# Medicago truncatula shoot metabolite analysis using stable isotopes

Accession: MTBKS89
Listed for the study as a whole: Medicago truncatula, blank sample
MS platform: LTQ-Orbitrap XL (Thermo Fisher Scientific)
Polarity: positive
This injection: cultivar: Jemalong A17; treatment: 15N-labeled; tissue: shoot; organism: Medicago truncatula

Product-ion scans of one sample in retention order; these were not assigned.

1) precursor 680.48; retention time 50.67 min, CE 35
Dominant (> 50 %) | 661.47 662.53 663.52
Intermediate (10–50 %) | 307.62 373.10 389.16 482.78 511.41 531.43 536.30 539.02 540.77 567.15 576.18 599.31 617.65 621.44 622.69 623.48 633.46 634.88 648.00

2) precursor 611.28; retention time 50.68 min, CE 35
Dominant (> 50 %) | 551.43
Intermediate (10–50 %) | 550.42
Minor (≤ 10 %) | 552.42 579.34

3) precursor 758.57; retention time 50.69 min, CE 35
Dominant (> 50 %) | 599.34 739.55 740.59 741.54
Intermediate (10–50 %) | 311.25 421.52 478.55 479.44 496.61 497.54 502.73 518.81 531.51 571.01 639.55 656.53 659.60 697.10 697.93 699.59 721.48 723.22

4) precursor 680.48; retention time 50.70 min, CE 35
Dominant (> 50 %) | 661.29 662.45 663.49
Intermediate (10–50 %) | 367.39 371.49 383.40 423.39 505.33 519.47 539.63 567.35 599.68 608.61 617.36 619.66 621.50 623.13 624.26 643.73 644.58 650.44 651.59

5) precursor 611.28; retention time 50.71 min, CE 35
Dominant (> 50 %) | 551.43
Intermediate (10–50 %) | 550.58 552.37
Minor (≤ 10 %) | 579.41

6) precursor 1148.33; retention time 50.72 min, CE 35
Dominant (> 50 %) | 403.31 573.39 731.74 993.11 1112.51 1129.66
Intermediate (10–50 %) | 428.97 430.17 502.97 513.34 595.38 675.61 749.80 759.78 809.75 863.58 890.82 895.64 906.68 913.32 1035.50 1059.88

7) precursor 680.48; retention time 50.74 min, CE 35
Dominant (> 50 %) | 662.54
Intermediate (10–50 %) | 379.15 387.62 539.46 577.54 592.48 605.46 606.49 617.41 620.78 623.82 629.43 635.44 661.45 663.45
Minor (≤ 10 %) | 336.36 356.10 419.27 565.89 587.42 599.16 633.70

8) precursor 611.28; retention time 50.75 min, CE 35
Dominant (> 50 %) | 551.41
Intermediate (10–50 %) | 550.43 552.36
Minor (≤ 10 %) | 579.40

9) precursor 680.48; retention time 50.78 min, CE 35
Dominant (> 50 %) | 662.46 663.45
Intermediate (10–50 %) | 379.28 407.28 452.15 490.92 505.80 539.53 550.45 557.27 606.12 616.82 617.49 622.01 623.40 624.47 633.83 648.33 661.52
Minor (≤ 10 %) | 508.13 548.60 549.46

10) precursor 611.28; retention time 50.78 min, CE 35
Dominant (> 50 %) | 551.41
Intermediate (10–50 %) | 550.36
Minor (≤ 10 %) | 552.44 579.38

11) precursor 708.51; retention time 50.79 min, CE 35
Dominant (> 50 %) | 663.37
Intermediate (10–50 %) | 607.30

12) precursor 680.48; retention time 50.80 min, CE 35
Dominant (> 50 %) | 661.51 662.56 663.50
Intermediate (10–50 %) | 341.35 367.61 507.76 508.57 518.73 521.67 538.84 539.52 548.78 550.54 591.55 605.52 617.51 623.46 644.44
Minor (≤ 10 %) | 305.56 352.34 426.42 569.34

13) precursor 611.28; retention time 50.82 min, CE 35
Dominant (> 50 %) | 551.44
Intermediate (10–50 %) | 550.63 552.41
Minor (≤ 10 %) | 579.35

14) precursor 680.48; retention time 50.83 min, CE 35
Dominant (> 50 %) | 663.37

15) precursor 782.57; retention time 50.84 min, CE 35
Dominant (> 50 %) | 722.40 723.58
Intermediate (10–50 %) | 385.40 502.47 520.43 598.40 641.42 684.57 763.74
Minor (≤ 10 %) | 470.50 525.21 544.48 599.72 721.37 737.93 746.71 764.66

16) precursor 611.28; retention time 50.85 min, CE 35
Dominant (> 50 %) | 551.38
Intermediate (10–50 %) | 550.56 552.34
Minor (≤ 10 %) | 579.34

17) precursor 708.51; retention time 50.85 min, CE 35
Dominant (> 50 %) | 663.35
Intermediate (10–50 %) | 607.40

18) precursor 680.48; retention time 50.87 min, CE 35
Dominant (> 50 %) | 663.31

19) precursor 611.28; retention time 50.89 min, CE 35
Dominant (> 50 %) | 551.39
Intermediate (10–50 %) | 550.40 552.41
Minor (≤ 10 %) | 579.38

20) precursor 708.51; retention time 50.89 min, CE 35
Dominant (> 50 %) | 663.36
Intermediate (10–50 %) | 607.44

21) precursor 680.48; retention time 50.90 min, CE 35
Dominant (> 50 %) | 663.39

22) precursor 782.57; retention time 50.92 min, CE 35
Dominant (> 50 %) | 722.41 723.40
Intermediate (10–50 %) | 502.46 520.45 598.44 599.48 641.01 641.71 763.65 764.57
Minor (≤ 10 %) | 328.54 385.50 435.61 470.48 490.41 573.42 596.50 609.32 663.81 683.53 684.57 749.99

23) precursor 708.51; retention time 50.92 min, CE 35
Dominant (> 50 %) | 663.34
Intermediate (10–50 %) | 607.50

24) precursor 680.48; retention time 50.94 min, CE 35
Dominant (> 50 %) | 663.33

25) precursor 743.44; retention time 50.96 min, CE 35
Dominant (> 50 %) | 465.33 519.39

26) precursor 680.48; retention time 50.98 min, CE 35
Dominant (> 50 %) | 663.35

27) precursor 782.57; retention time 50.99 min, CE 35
Dominant (> 50 %) | 722.49 723.56
Intermediate (10–50 %) | 470.45 477.13 502.48 520.49 598.43 599.66 684.67 720.46 721.55 742.55 750.42 763.67 764.63
Minor (≤ 10 %) | 327.52 385.57 499.64 524.38 574.38 683.88 737.56

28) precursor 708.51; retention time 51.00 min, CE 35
Dominant (> 50 %) | 663.32
Intermediate (10–50 %) | 607.49

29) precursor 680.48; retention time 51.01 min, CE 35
Dominant (> 50 %) | 663.35

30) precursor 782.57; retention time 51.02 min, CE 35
Dominant (> 50 %) | 722.39 723.48
Intermediate (10–50 %) | 502.34 520.44 599.58 641.50 684.56 763.54 764.41
Minor (≤ 10 %) | 385.29 488.57 519.38 597.63 598.60 762.88

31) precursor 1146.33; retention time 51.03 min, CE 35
Dominant (> 50 %) | 428.96 1110.68
Intermediate (10–50 %) | 324.97 371.44 378.53 444.95 449.28 574.49 639.79 723.66 769.77 833.84 854.86 863.76 925.58 1032.36 1034.82 1061.48 1078.24 1086.75 1103.87 1111.77

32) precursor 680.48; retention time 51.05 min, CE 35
Dominant (> 50 %) | 663.33

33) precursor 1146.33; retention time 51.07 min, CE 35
Dominant (> 50 %) | 1110.58 1111.48
Intermediate (10–50 %) | 340.92 355.04 428.98 483.85 503.01 600.79 650.71 850.54 869.48 1087.56 1128.91 1130.02
Minor (≤ 10 %) | 393.38 628.14 661.29 779.35 983.22 1000.10 1015.51 1117.90

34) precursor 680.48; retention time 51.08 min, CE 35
Dominant (> 50 %) | 663.34

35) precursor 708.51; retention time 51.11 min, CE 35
Dominant (> 50 %) | 663.32
Intermediate (10–50 %) | 607.30

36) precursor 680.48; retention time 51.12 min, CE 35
Dominant (> 50 %) | 663.36

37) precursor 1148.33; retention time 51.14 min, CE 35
Dominant (> 50 %) | 1112.03 1112.83
Intermediate (10–50 %) | 355.14 429.22 430.18 504.01 564.62 687.64 712.03 718.61 721.81 732.47 741.67 841.38 847.67 898.40 975.29 993.78 1023.81 1078.85 1115.50 1130.77

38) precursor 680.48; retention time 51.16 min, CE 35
Dominant (> 50 %) | 663.33

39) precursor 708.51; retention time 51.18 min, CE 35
Dominant (> 50 %) | 663.35
Intermediate (10–50 %) | 607.34

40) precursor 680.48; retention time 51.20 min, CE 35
Dominant (> 50 %) | 663.36

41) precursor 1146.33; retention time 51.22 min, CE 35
Dominant (> 50 %) | 1110.29 1111.33
Intermediate (10–50 %) | 341.20 377.64 428.91 445.05 663.64 773.03 791.13 792.86 807.79 849.94 850.67 865.67 888.30 983.30 984.83 1025.29
Minor (≤ 10 %) | 325.22 833.49 960.72 1082.88

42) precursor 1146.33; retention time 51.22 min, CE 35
Dominant (> 50 %) | 1112.43
Intermediate (10–50 %) | 355.14 429.16 498.79 505.26 672.47 770.56 827.63 845.72 861.50 868.38 898.52 931.87 945.78 950.24 1020.57 1060.89 1110.60 1111.42 1113.63 1115.72 1129.64

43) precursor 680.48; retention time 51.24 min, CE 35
Dominant (> 50 %) | 663.34

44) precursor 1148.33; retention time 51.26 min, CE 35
Dominant (> 50 %) | 543.69 1111.36 1112.29
Intermediate (10–50 %) | 353.25 355.25 403.05 429.16 430.27 578.57 593.46 785.87 851.61 945.34 970.89 973.89 1059.87 1098.72 1101.70 1103.51 1110.48 1115.37 1130.12

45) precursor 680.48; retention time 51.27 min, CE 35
Dominant (> 50 %) | 663.39

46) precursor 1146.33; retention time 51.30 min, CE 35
Dominant (> 50 %) | 794.61 1111.42 1128.79
Intermediate (10–50 %) | 426.12 430.17 445.02 541.65 575.16 657.71 660.46 726.47 731.44 733.29 782.79 783.42 888.93 942.58 976.11 1023.51 1037.35 1110.19 1112.14

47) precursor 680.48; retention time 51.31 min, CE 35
Dominant (> 50 %) | 620.38 661.31 662.43 663.57
Intermediate (10–50 %) | 363.24 389.42 421.35 426.30 477.67 505.46 547.42 598.54 599.40 606.76 616.83 617.61 621.32 622.93 623.68 633.33 634.78 635.56

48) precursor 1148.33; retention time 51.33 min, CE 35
Dominant (> 50 %) | 428.92 545.75 638.37 783.62 787.70 838.25 903.99 975.34 983.40 1017.42 1049.91 1087.34 1115.56 1127.95 1130.46 1148.11
Intermediate (10–50 %) | 587.82 628.50 890.57 1045.49 1085.25 1087.98

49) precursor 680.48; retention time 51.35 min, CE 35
Dominant (> 50 %) | 661.48 662.53 663.42
Intermediate (10–50 %) | 315.39 333.40 371.30 538.72 550.00 569.41 583.54 592.97 598.48 616.70 617.57 619.44 620.48 621.46 623.39 633.60 643.52 644.70 652.42

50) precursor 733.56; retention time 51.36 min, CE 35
Dominant (> 50 %) | 570.46 571.48
Intermediate (10–50 %) | 621.52
Minor (≤ 10 %) | 553.56 714.61 715.49

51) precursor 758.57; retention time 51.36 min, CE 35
Dominant (> 50 %) | 479.04 519.45 739.54
Intermediate (10–50 %) | 369.52 443.45 480.53 493.23 494.48 501.36 502.48 504.62 505.55 520.51 529.51 595.66 600.54 669.51 697.74 722.43 740.54 742.04
Minor (≤ 10 %) | 496.00

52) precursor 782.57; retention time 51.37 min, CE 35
Dominant (> 50 %) | 505.41 519.49
Intermediate (10–50 %) | 641.32 722.38 723.40
Minor (≤ 10 %) | 443.27 502.73 515.64 520.54 598.42 599.53 739.72 763.66 764.68

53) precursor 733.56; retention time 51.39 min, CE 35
Dominant (> 50 %) | 570.43 571.41
Intermediate (10–50 %) | 621.58
Minor (≤ 10 %) | 553.60 714.73 715.51

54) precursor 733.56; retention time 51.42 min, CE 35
Dominant (> 50 %) | 570.43 571.44
Intermediate (10–50 %) | 621.57
Minor (≤ 10 %) | 553.61

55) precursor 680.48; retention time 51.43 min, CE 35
Dominant (> 50 %) | 661.41 662.58
Intermediate (10–50 %) | 315.34 331.22 333.28 371.20 389.39 491.55 539.50 583.21 617.17 619.62 623.54 633.90 635.18 663.31
Minor (≤ 10 %) | 373.47 423.38 609.45 643.52 644.99 652.55

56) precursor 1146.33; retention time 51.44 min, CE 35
Dominant (> 50 %) | 429.12 1110.52 1111.29
Intermediate (10–50 %) | 341.18 355.08 370.97 445.03 503.01 522.56 642.47 645.78 651.24 678.77 706.00 841.63 862.38 942.65 975.73 1071.47 1101.22 1102.83 1112.67

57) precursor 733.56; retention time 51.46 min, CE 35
Dominant (> 50 %) | 571.51
Intermediate (10–50 %) | 570.51
Minor (≤ 10 %) | 553.54 621.42 715.64

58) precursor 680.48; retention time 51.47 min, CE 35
Dominant (> 50 %) | 661.67 662.67 663.46
Intermediate (10–50 %) | 315.28 325.44 333.22 371.25 389.39 465.43 519.54 537.13 562.23 583.42 599.55 620.38 623.52 624.40 635.50 643.67 645.07 646.36 648.56

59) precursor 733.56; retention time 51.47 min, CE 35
Dominant (> 50 %) | 571.57 572.54
Intermediate (10–50 %) | 621.50 622.53 689.62 715.55
Minor (≤ 10 %) | 553.66 554.66 570.79 673.61 716.64

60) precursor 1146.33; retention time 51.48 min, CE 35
Dominant (> 50 %) | 429.07 1110.71
Intermediate (10–50 %) | 341.25 355.01 446.25 543.69 556.05 706.77 778.67 784.70 854.22 886.92 910.48 932.10 947.76 1000.57 1016.27 1059.55 1088.98 1102.81 1111.59 1114.13

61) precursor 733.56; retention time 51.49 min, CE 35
Dominant (> 50 %) | 570.56 571.46

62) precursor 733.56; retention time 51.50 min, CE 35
Dominant (> 50 %) | 571.43 572.50
Intermediate (10–50 %) | 570.72 621.46 622.60 715.51
Minor (≤ 10 %) | 553.68 560.95 591.65 647.36 663.32 673.90 676.49 689.53 698.75 716.55 733.71

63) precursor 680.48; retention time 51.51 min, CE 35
Dominant (> 50 %) | 661.49 662.52 663.26
Intermediate (10–50 %) | 314.91 321.31 389.33 476.86 509.62 515.68 523.55 539.49 617.86 620.49 626.94 634.30 635.03 636.10 645.44
Minor (≤ 10 %) | 303.23 311.46 439.25 588.26
